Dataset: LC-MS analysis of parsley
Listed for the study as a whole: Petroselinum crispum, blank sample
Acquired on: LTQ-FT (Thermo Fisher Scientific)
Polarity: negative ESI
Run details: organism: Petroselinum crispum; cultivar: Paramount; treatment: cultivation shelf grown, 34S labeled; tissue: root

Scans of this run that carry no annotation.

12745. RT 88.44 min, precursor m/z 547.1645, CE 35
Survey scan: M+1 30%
m/z (Th) | abundance
301.1740 | 203
329.3226 | 288
369.2355 | 226
371.1613 | 189
405.2775 | 304
462.9287 | 175
466.9392 | 305
485.3939 | 475
497.0385 | 378
501.2128 | 999
503.2733 | 199
511.6625 | 238
514.6820 | 181
515.2942 | 777
516.3868 | 212
517.4552 | 167
519.7070 | 364
529.2375 | 492

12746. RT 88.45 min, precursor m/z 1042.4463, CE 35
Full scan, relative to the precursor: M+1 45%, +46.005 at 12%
m/z (Th) | abundance
402.3056 | 487
443.0038 | 999
488.1865 | 204
506.4155 | 229
522.1222 | 208
542.3740 | 481
576.1449 | 280
604.1267 | 132
741.1950 | 82
748.1573 | 84
779.7734 | 203
783.2510 | 90
784.1448 | 309
800.3481 | 658
944.3716 | 134
955.2334 | 153
997.8906 | 496
1024.5311 | 525

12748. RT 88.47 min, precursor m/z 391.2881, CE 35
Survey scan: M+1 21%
m/z (Th) | abundance
243.1141 | 42
293.2086 | 43
295.0510 | 34
299.2336 | 54
319.2668 | 27
327.3467 | 200
337.2021 | 68
345.1911 | 999
346.6931 | 34
347.7175 | 81
353.2789 | 50
354.9058 | 35
359.1208 | 32
372.1417 | 45
372.7820 | 63
373.3913 | 568
374.3857 | 37
375.2927 | 49

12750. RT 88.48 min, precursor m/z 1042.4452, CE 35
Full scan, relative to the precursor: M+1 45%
m/z (Th) | abundance
524.1801 | 125
542.2622 | 703
569.8639 | 145
594.3619 | 175
674.4082 | 260
739.9922 | 331
745.1420 | 240
746.1500 | 160
748.3247 | 322
800.0903 | 275
838.3821 | 160
850.3883 | 201
894.9208 | 181
958.0073 | 182
967.8317 | 594
989.7039 | 273
995.6691 | 185
1024.5171 | 999

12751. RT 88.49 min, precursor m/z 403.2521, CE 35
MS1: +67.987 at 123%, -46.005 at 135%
m/z (Th) | abundance
195.1572 | 95
263.1111 | 136
289.0871 | 126
295.8248 | 73
303.2939 | 85
309.2271 | 339
312.2216 | 113
313.0947 | 81
318.2950 | 121
339.3058 | 811
347.4213 | 97
357.1442 | 994
359.3393 | 776
367.0177 | 476
371.2351 | 213
375.2938 | 172
384.7606 | 300
387.3655 | 999

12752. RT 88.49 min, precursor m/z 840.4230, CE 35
m/z (Th) | abundance
458.4500 | 117
508.5421 | 102
581.5145 | 83
598.3088 | 116
659.8456 | 97
671.7999 | 100
674.5869 | 520
710.4186 | 999
718.5056 | 196
754.4660 | 886
756.5113 | 112
789.4630 | 187
793.3846 | 205
795.6848 | 185
796.4935 | 658
803.6763 | 87
804.7495 | 100
822.4847 | 152

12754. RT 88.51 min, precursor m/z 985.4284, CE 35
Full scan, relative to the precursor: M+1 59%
m/z (Th) | abundance
485.3464 | 127
493.1000 | 162
603.2826 | 185
610.3145 | 292
681.4291 | 583
683.2709 | 999
707.6698 | 183
708.6989 | 150
712.6094 | 215
727.2316 | 871
742.9826 | 232
793.9061 | 173
849.5580 | 369
879.3358 | 302
897.4240 | 306
937.7249 | 279
941.6160 | 268
968.0146 | 231

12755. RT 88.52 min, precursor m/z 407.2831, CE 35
m/z (Th) | abundance
343.4238 | 51
389.4420 | 999

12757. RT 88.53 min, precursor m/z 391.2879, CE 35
m/z (Th) | abundance
327.3581 | 116
329.2578 | 30
337.3670 | 90
345.2679 | 999
347.0260 | 56
371.2366 | 24
373.2871 | 601
374.7467 | 58
375.4133 | 67

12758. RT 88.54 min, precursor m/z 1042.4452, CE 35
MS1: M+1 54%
m/z (Th) | abundance
314.2517 | 340
523.4031 | 294
524.1867 | 421
540.0625 | 564
542.1693 | 999
568.7701 | 371
704.4734 | 239
738.4946 | 944
784.4617 | 835
890.6416 | 309
912.5485 | 471
914.6898 | 998
938.0466 | 505
957.9001 | 278
981.3997 | 313
997.3268 | 264
1024.4288 | 659
1025.6394 | 269

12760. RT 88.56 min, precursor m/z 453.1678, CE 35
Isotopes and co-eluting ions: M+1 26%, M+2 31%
m/z (Th) | abundance
174.9406 | 268
339.3308 | 44
355.3296 | 86
399.1324 | 57
407.3498 | 999
435.1602 | 63

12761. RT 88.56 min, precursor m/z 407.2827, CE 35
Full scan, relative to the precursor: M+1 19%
m/z (Th) | abundance
343.3187 | 53
389.3872 | 999

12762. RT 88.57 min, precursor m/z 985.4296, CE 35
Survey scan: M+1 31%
m/z (Th) | abundance
431.1406 | 199
451.2637 | 119
467.5216 | 201
485.1470 | 334
638.0886 | 157
683.4569 | 300
727.4463 | 999
729.1308 | 404
743.6743 | 212
831.3898 | 194
863.5177 | 198
903.4597 | 131
912.4663 | 275
950.0367 | 132
955.2791 | 293
963.5592 | 229
967.1362 | 281
967.7896 | 121

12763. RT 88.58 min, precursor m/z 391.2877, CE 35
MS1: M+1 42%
m/z (Th) | abundance
263.1844 | 26
288.8409 | 24
290.0407 | 25
292.9030 | 28
299.3739 | 31
317.0422 | 22
320.2010 | 24
327.3712 | 183
337.1243 | 89
341.2459 | 24
344.6553 | 29
345.3179 | 999
347.2819 | 85
348.2062 | 24
364.0753 | 43
372.7961 | 107
373.4356 | 560
375.4272 | 41

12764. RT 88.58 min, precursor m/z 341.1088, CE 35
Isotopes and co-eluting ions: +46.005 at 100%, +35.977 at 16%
m/z (Th) | abundance
112.9171 | 64
118.9097 | 136
142.9222 | 289
161.0658 | 122
179.0775 | 559
199.0698 | 66
235.2745 | 51
256.9397 | 112
272.9757 | 52
279.3220 | 126
284.3025 | 48
285.1965 | 46
286.0779 | 63
295.0904 | 107
297.3171 | 210
323.3808 | 999
325.1912 | 411
326.2439 | 63

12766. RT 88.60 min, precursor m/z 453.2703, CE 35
m/z (Th) | abundance
174.9792 | 177
339.2928 | 34
355.2805 | 91
399.0356 | 44
407.3568 | 999
435.0674 | 49

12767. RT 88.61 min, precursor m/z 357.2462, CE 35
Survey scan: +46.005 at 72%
m/z (Th) | abundance
171.1171 | 43
185.1233 | 23
187.0838 | 27
229.0801 | 84
243.1730 | 49
255.3074 | 46
285.1392 | 33
301.2979 | 38
313.2935 | 134
315.3229 | 93
321.3096 | 43
323.2368 | 119
325.7114 | 42
329.4040 | 38
339.2771 | 999
341.2156 | 118
342.2135 | 27

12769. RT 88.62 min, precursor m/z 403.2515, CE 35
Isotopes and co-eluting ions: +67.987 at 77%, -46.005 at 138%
m/z (Th) | abundance
183.9105 | 36
234.2209 | 35
280.8113 | 66
285.3024 | 37
311.7755 | 57
319.2515 | 59
329.1580 | 63
339.3873 | 424
341.9596 | 40
343.2715 | 37
345.0346 | 64
356.9624 | 370
359.2258 | 232
367.3524 | 106
369.2134 | 36
385.3510 | 999
385.9782 | 46
387.3490 | 130

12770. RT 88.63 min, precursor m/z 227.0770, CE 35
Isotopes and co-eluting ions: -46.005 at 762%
m/z (Th) | abundance
99.0899 | 37
181.1208 | 999
183.0565 | 298
197.0840 | 20
199.1220 | 42
207.1218 | 874
209.0739 | 540

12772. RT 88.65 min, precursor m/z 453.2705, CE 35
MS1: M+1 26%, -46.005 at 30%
m/z (Th) | abundance
175.0596 | 157
339.2639 | 25
355.2422 | 70
399.0677 | 40
407.4341 | 999
434.8907 | 57
435.7213 | 20

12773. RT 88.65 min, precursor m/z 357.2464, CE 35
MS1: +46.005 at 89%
m/z (Th) | abundance
171.1257 | 44
185.1046 | 41
199.1980 | 25
229.1134 | 67
243.1792 | 28
255.1839 | 24
269.2811 | 37
273.3179 | 29
285.2864 | 106
297.3182 | 51
299.2558 | 94
311.2134 | 23
313.1199 | 218
315.2896 | 38
323.3318 | 74
339.2780 | 999
341.2952 | 208

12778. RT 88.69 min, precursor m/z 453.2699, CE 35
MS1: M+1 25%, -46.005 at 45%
m/z (Th) | abundance
174.9275 | 110
339.3201 | 26
355.3249 | 68
399.1187 | 38
407.3500 | 999
435.0570 | 48

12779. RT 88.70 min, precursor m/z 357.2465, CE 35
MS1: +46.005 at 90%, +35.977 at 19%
m/z (Th) | abundance
171.1427 | 21
184.9079 | 23
187.1154 | 45
198.8821 | 24
201.0422 | 54
215.0818 | 22
229.2271 | 26
243.1744 | 41
255.2351 | 22
257.2327 | 74
269.2001 | 21
285.3096 | 68
299.2108 | 50
311.2137 | 42
313.3446 | 198
323.3845 | 118
339.2395 | 999
341.3932 | 112

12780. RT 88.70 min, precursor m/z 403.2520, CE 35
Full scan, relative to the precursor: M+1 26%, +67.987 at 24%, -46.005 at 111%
m/z (Th) | abundance
149.0774 | 36
194.9453 | 47
198.1638 | 24
206.0751 | 27
233.1353 | 49
261.2225 | 24
290.0540 | 30
299.8875 | 36
315.1847 | 43
339.3835 | 512
342.8472 | 53
347.2381 | 72
357.3227 | 306
359.3161 | 171
385.1883 | 999
386.3630 | 28
387.2348 | 373
388.0800 | 58

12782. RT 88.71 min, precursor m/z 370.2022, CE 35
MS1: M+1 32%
m/z (Th) | abundance
180.1008 | 999
181.1389 | 45
188.0339 | 45
189.2088 | 71
204.2430 | 195
206.0174 | 88
206.9228 | 121
231.2740 | 49
286.0540 | 97
298.2278 | 99
315.1771 | 51
324.2949 | 271
326.1859 | 325
345.1286 | 38
351.4011 | 105
352.3287 | 906
353.3820 | 189
355.2895 | 134

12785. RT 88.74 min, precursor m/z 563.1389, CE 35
m/z (Th) | abundance
269.0692 | 999
311.0983 | 36
347.3761 | 97
348.3987 | 32
365.3610 | 85
431.2825 | 154
443.1989 | 27
518.7342 | 34
545.4868 | 52

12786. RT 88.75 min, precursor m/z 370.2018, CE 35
m/z (Th) | abundance
112.9654 | 49
180.0928 | 999
198.9601 | 76
207.0789 | 193
215.2228 | 124
224.0892 | 67
245.1167 | 85
273.3269 | 55
286.0788 | 159
298.3694 | 175
301.3381 | 49
310.2472 | 57
324.0720 | 280
326.1400 | 951
334.0860 | 115
351.2447 | 162
352.3656 | 646
353.3985 | 177

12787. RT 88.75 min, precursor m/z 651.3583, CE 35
m/z (Th) | abundance
234.1874 | 187
363.1924 | 253
409.2438 | 300
444.8690 | 470
476.4912 | 254
482.9646 | 519
489.5015 | 332
531.3409 | 547
555.5016 | 773
578.4555 | 226
589.2717 | 470
593.3307 | 212
597.3148 | 999
605.5466 | 920
607.1589 | 484
615.1115 | 292
632.5448 | 489
633.4830 | 846

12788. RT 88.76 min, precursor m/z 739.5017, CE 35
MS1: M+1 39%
m/z (Th) | abundance
242.2543 | 35
279.2722 | 999
280.1486 | 34
446.4038 | 59
461.2955 | 48
477.3665 | 203
588.1223 | 47
601.1380 | 35
630.9332 | 84
639.2464 | 36
641.2589 | 36
647.3592 | 93
657.8580 | 43
692.8099 | 78
693.6172 | 43
695.2480 | 79
719.1136 | 47
721.6732 | 138

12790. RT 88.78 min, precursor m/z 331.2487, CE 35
m/z (Th) | abundance
152.9505 | 32
162.0619 | 25
181.0555 | 38
209.0799 | 45
231.0915 | 28
235.0561 | 46
248.2676 | 37
251.2676 | 146
263.0672 | 26
269.2339 | 39
275.1594 | 28
285.1336 | 448
287.2375 | 140
295.2747 | 55
303.3465 | 87
307.2089 | 21
311.2335 | 28
313.3027 | 999

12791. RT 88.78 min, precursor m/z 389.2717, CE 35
m/z (Th) | abundance
343.1934 | 50
371.3128 | 999
372.3665 | 128
373.2479 | 118

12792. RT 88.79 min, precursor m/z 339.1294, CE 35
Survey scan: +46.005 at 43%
m/z (Th) | abundance
112.9381 | 24
129.0498 | 26
161.0594 | 72
182.8757 | 165
207.1385 | 999
210.9876 | 22
233.1418 | 23
271.1728 | 55
285.1179 | 37
293.1138 | 68
295.1768 | 383
311.2441 | 66
320.7148 | 50
321.3290 | 646
322.7174 | 22
323.3792 | 230

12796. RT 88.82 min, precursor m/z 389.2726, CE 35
m/z (Th) | abundance
134.9706 | 20
343.1633 | 55
345.1894 | 26
355.1887 | 24
371.3061 | 999
372.2981 | 115
373.3609 | 151
374.3764 | 20

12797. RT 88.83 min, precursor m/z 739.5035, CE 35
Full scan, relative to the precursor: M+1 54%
m/z (Th) | abundance
279.2778 | 999
429.4835 | 43
461.0933 | 59
477.3304 | 157
480.9224 | 34
560.6641 | 79
566.9066 | 35
577.1357 | 72
631.2768 | 114
641.2003 | 64
642.4130 | 30
646.2169 | 34
693.5320 | 67
695.3871 | 218
717.4370 | 61
720.9424 | 109
722.2346 | 120
722.8737 | 34

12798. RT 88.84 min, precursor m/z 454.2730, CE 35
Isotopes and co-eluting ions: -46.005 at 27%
m/z (Th) | abundance
174.9978 | 60
356.3366 | 42
408.2624 | 999
410.4085 | 26
436.1194 | 67

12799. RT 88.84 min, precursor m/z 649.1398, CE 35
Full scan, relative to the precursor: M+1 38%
m/z (Th) | abundance
339.1500 | 150
363.0674 | 100
371.1364 | 66
375.8960 | 110
455.1374 | 109
485.1426 | 101
520.3613 | 138
522.4112 | 190
546.2713 | 146
568.3401 | 114
573.3151 | 143
603.5098 | 127
605.2797 | 999
611.2056 | 98
613.0635 | 205
629.9687 | 91
631.1033 | 288
631.8182 | 108

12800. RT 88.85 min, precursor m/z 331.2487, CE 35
m/z (Th) | abundance
135.0110 | 29
185.1575 | 37
197.1883 | 93
207.0805 | 46
218.9249 | 25
235.2388 | 70
251.2760 | 130
253.2111 | 34
268.0262 | 117
269.2880 | 37
271.2293 | 36
285.1053 | 734
286.8859 | 34
297.1563 | 25
299.3036 | 44
300.6888 | 41
303.1599 | 77
313.1733 | 999

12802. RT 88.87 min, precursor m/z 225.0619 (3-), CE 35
m/z (Th) | abundance
179.1373 | 58
181.0891 | 40
207.1552 | 999
209.0442 | 37

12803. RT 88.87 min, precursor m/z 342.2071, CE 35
m/z (Th) | abundance
270.2830 | 21
298.2430 | 999
324.3737 | 115

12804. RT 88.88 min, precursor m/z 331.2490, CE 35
m/z (Th) | abundance
137.0400 | 28
144.1671 | 36
193.1547 | 23
235.1096 | 40
241.1760 | 39
259.1524 | 45
259.9716 | 28
261.2724 | 39
263.3241 | 25
267.8823 | 79
285.0880 | 523
287.2281 | 202
288.1844 | 31
295.2081 | 103
297.3670 | 31
303.2993 | 29
304.0552 | 29
313.2888 | 999

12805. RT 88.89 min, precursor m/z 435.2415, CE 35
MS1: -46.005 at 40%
m/z (Th) | abundance
153.1525 | 76
207.0171 | 63
208.8171 | 130
267.1737 | 83
289.1610 | 76
305.3257 | 91
346.0363 | 73
363.0831 | 64
370.9900 | 75
372.9869 | 77
381.0609 | 113
389.1317 | 394
391.2013 | 185
403.2945 | 148
405.2502 | 100
407.3391 | 59
412.9968 | 78
417.3317 | 999

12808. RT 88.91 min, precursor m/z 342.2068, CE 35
m/z (Th) | abundance
270.3307 | 38
298.3250 | 999
324.2642 | 168

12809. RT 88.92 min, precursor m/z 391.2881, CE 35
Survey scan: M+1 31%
m/z (Th) | abundance
263.1025 | 21
320.2524 | 23
337.1041 | 87
345.1917 | 999
347.3571 | 74
371.1634 | 52
372.7511 | 89
373.3784 | 502
374.2191 | 44
375.3281 | 41

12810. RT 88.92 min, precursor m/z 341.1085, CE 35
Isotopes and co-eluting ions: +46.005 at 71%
m/z (Th) | abundance
100.9549 | 50
112.9609 | 132
131.0007 | 88
142.9344 | 158
161.0185 | 227
179.0240 | 612
209.2057 | 81
212.9156 | 60
255.2061 | 51
266.7042 | 74
272.6971 | 50
279.0629 | 55
297.3207 | 397
305.3079 | 68
322.2993 | 291
323.3073 | 999
324.3252 | 100
325.2890 | 443

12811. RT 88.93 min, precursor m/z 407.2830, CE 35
m/z (Th) | abundance
389.3623 | 999

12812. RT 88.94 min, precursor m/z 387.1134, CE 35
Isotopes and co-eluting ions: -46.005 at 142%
m/z (Th) | abundance
204.0931 | 21
207.1885 | 97
261.2599 | 51
274.1832 | 26
287.3179 | 46
303.0438 | 30
315.1159 | 28
316.2523 | 51
325.3159 | 22
331.3216 | 41
341.1568 | 999
342.1759 | 30
343.3459 | 94
344.1744 | 90
368.7025 | 51
369.4271 | 275
371.3496 | 471
372.3018 | 39

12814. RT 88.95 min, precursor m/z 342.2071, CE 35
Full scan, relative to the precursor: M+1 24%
m/z (Th) | abundance
298.2785 | 999
324.3494 | 162

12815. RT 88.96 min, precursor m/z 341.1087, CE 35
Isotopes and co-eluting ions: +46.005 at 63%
m/z (Th) | abundance
100.9710 | 113
112.8500 | 106
131.0560 | 153
143.0601 | 250
160.8058 | 188
179.0233 | 999
198.8595 | 44
207.0116 | 93
256.9351 | 139
269.2449 | 72
278.9694 | 114
295.2332 | 41
296.2314 | 141
297.1694 | 270
298.3088 | 120
322.2809 | 311
323.2498 | 986
325.3948 | 342

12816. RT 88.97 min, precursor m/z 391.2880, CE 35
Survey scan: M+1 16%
m/z (Th) | abundance
225.7655 | 24
299.2712 | 74
337.1550 | 74
345.2678 | 999
347.0067 | 96
357.1922 | 20
373.2520 | 608
374.3314 | 40
376.4350 | 37

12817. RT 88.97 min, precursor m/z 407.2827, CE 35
m/z (Th) | abundance
329.2344 | 21
343.2675 | 65
389.3617 | 999

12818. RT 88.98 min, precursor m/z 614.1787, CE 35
m/z (Th) | abundance
303.2822 | 181
342.2899 | 389
356.3781 | 303
369.4120 | 323
377.1901 | 187
414.1646 | 310
425.4948 | 253
457.2114 | 230
458.3210 | 277
471.2874 | 242
523.2897 | 382
554.4096 | 410
567.2090 | 285
569.7294 | 999
578.3225 | 464
585.9756 | 260
595.8578 | 733
610.1509 | 269

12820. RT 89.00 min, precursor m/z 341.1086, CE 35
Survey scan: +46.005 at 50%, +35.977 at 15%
m/z (Th) | abundance
119.0063 | 96
131.0392 | 92
142.9966 | 121
160.8774 | 154
178.9698 | 795
209.1025 | 120
241.2839 | 78
255.2229 | 83
273.1364 | 66
295.1288 | 85
296.1824 | 80
297.2414 | 243
298.1951 | 77
308.2368 | 96
313.2942 | 99
323.3844 | 999
324.3387 | 132
325.3122 | 253

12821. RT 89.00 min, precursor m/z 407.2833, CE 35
m/z (Th) | abundance
343.3607 | 57
389.3375 | 999

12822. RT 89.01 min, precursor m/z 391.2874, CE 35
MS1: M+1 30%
m/z (Th) | abundance
149.8948 | 20
217.9432 | 22
303.1594 | 29
308.1981 | 44
327.3162 | 175
329.2003 | 72
337.3606 | 137
345.1915 | 999
347.3604 | 46
371.7000 | 21
373.3393 | 476
374.3344 | 44
375.4258 | 27

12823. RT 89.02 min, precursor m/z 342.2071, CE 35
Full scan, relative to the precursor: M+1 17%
m/z (Th) | abundance
158.0508 | 24
271.2885 | 37
272.2705 | 24
282.3287 | 23
298.2260 | 999
299.3116 | 593
324.2429 | 171
325.2920 | 191
326.2070 | 21

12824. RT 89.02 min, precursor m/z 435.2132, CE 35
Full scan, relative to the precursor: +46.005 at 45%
m/z (Th) | abundance
153.0927 | 520
171.0323 | 282
180.9396 | 161
209.0761 | 579
225.0866 | 528
263.1098 | 358
307.2923 | 267
325.2084 | 135
336.2859 | 175
347.1996 | 184
351.4206 | 120
363.0862 | 256
373.4010 | 508
389.2711 | 370
391.1860 | 999
407.4010 | 227
416.7801 | 957
420.3570 | 126

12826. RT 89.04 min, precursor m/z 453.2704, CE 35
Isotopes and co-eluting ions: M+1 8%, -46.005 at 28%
m/z (Th) | abundance
175.0233 | 89
355.1615 | 22
399.2623 | 22
407.3398 | 999
435.0564 | 52

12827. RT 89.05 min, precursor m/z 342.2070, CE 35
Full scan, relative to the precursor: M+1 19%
m/z (Th) | abundance
172.1163 | 21
270.2668 | 37
298.2698 | 999
299.3698 | 617
324.2836 | 177
325.2820 | 184

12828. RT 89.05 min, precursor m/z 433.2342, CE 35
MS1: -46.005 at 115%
m/z (Th) | abundance
129.0112 | 104
152.9541 | 557
163.8871 | 117
233.2386 | 101
321.1451 | 130
329.3570 | 137
343.2214 | 138
358.3278 | 143
359.3846 | 438
360.2743 | 114
369.1863 | 125
373.4431 | 157
386.8256 | 526
387.4285 | 999
388.4166 | 134
401.2465 | 269
402.3311 | 176
414.9109 | 633

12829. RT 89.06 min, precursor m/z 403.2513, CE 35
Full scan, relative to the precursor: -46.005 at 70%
m/z (Th) | abundance
152.8369 | 59
203.8837 | 60
290.2534 | 159
301.2972 | 160
331.2134 | 172
334.9943 | 69
339.4067 | 617
343.3416 | 171
355.2191 | 58
357.0786 | 685
358.9582 | 377
359.6546 | 142
360.3339 | 87
366.9289 | 56
372.1541 | 80
385.3559 | 999
386.7700 | 175
387.4256 | 258
